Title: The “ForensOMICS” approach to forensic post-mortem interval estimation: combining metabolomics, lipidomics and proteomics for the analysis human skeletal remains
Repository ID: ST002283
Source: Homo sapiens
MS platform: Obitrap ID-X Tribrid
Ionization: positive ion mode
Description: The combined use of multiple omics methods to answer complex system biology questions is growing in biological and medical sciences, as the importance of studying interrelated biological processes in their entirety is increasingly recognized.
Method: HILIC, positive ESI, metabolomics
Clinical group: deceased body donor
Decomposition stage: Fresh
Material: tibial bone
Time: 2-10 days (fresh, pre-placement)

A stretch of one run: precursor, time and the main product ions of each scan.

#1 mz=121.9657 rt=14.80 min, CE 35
#1 62.9288:999
#2 80.0490:767
#3 84.0240:473
#4 94.0644:595

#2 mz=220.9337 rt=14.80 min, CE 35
#1 56.8038:196
#2 68.5142:214
#3 73.2700:200
#4 90.9761:927
#5 91.6201:206
#6 108.2312:197
#7 150.4139:237
#8 173.4566:999
#9 173.4660:626
#10 175.2450:187
#11 178.2355:206
#12 185.0483:232

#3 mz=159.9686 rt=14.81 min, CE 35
#1 54.0155:473
#2 79.0868:546
#3 92.0522:999
#4 93.0362:921
#5 94.0346:521
#6 146.8524:589

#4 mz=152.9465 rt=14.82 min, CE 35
#1 80.0489:508
#2 88.9894:471
#3 102.0213:883
#4 107.0003:580
#5 108.0439:636
#6 128.0999:462
#7 130.0162:999
#8 131.1233:494

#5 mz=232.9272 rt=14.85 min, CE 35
#1 95.1217:807
#2 101.0240:729
#3 104.9544:877
#4 187.9298:795
#5 205.1826:999

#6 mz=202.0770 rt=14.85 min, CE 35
#1 58.0517:30
#2 77.9142:32
#3 85.9925:34
#4 102.0907:50
#5 124.1660:28
#6 202.0768:999

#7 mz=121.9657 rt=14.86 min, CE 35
#1 51.0655:426
#2 62.9287:592
#3 80.0490:999
#4 93.0568:851
#5 94.0649:500
#6 110.0247:423

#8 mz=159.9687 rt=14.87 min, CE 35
#1 78.9448:356
#2 92.0521:999
#3 93.0361:777
#4 136.0414:382

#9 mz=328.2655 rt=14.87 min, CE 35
#1 74.9309:113
#2 75.0256:308
#3 89.0593:161
#4 93.0362:441
#5 98.9836:999
#6 117.0722:151
#7 162.8031:107
#8 221.8668:98
#9 283.1736:130

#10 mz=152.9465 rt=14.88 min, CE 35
#1 54.9975:719
#2 80.0491:768
#3 102.0214:936
#4 108.0441:999

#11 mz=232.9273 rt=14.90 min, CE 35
#1 54.0124:379
#2 75.2825:290
#3 82.9843:364
#4 87.2472:331
#5 88.5673:330
#6 108.3079:311
#7 146.4706:343
#8 173.4583:999

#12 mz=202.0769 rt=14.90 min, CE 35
#1 98.0680:32
#2 102.0907:34
#3 159.8722:33
#4 202.0769:999

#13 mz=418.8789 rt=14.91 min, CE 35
#1 71.0852:273
#2 149.0227:999
#3 282.9036:258
#4 360.1039:192

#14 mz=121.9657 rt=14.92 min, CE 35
#1 55.9881:532
#2 62.9287:639
#3 80.0492:999
#4 93.0568:761
#5 94.0646:931

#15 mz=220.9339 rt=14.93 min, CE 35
#1 90.9761:999
#2 163.8302:211
#3 166.9187:228

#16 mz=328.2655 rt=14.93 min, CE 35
#1 64.9119:114
#2 67.0764:138
#3 75.0256:329
#4 75.0408:112
#5 89.0593:257
#6 93.0361:503
#7 98.9836:999
#8 117.0724:256
#9 200.1062:141
#10 304.2285:197

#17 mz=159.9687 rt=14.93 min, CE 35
#1 52.0321:415
#2 70.9013:501
#3 92.0521:732
#4 93.0361:999

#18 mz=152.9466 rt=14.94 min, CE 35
#1 53.9605:359
#2 79.8943:370
#3 80.0490:438
#4 85.9353:367
#5 95.8781:337
#6 97.1298:419
#7 102.0213:451
#8 107.0002:999
#9 130.0162:723

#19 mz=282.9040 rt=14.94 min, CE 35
#1 63.0261:520
#2 89.0593:999
#3 130.9585:565
#4 134.9753:597
#5 162.8032:539

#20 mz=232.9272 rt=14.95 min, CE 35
#1 54.7009:409
#2 57.7973:384
#3 61.4618:425
#4 77.6345:379
#5 82.8191:370
#6 86.8794:446
#7 94.9203:433
#8 114.5342:485
#9 126.9276:412
#10 135.5991:429
#11 141.3614:453
#12 155.7432:463
#13 173.4555:895
#14 173.4643:999

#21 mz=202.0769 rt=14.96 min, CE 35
#1 57.9569:28
#2 58.9848:26
#3 96.0320:30
#4 132.9688:41
#5 202.0769:999

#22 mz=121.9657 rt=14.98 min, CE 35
#1 51.9804:369
#2 62.9287:999
#3 71.0237:449
#4 74.9019:431
#5 80.0492:794
#6 93.0568:610
#7 94.0646:743
#8 102.1187:363
#9 107.9361:372

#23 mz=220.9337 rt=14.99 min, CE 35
#1 54.0252:319
#2 82.0033:324
#3 90.9761:999
#4 105.1121:335
#5 154.8352:334
#6 199.9810:301
#7 216.2334:283

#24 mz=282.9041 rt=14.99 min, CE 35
#1 85.0251:331
#2 89.0592:999
#3 98.8762:351
#4 114.9607:427
#5 133.0856:375
#6 136.8218:367
#7 232.9270:522

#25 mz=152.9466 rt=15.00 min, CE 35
#1 51.4666:563
#2 56.0622:589
#3 56.1662:536
#4 63.1124:470
#5 75.1461:652
#6 79.3843:608
#7 83.8374:584
#8 91.1854:804
#9 104.7703:667
#10 107.0003:999
#11 125.6870:548

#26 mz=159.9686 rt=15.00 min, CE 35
#1 52.9455:397
#2 89.0866:309
#3 92.0521:999
#4 93.0362:497

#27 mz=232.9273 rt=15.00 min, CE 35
#1 64.9549:820
#2 79.0334:932
#3 111.8934:999
#4 134.9327:998
#5 141.1523:841
#6 213.9881:842
#7 228.1496:913

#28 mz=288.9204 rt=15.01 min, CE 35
#1 57.0695:999
#2 62.9885:324
#3 90.9761:999
#4 122.9900:319
#5 153.9841:284
#6 171.1368:699
#7 220.9338:393
#8 237.9074:855
#9 238.2021:317
#10 243.0511:305
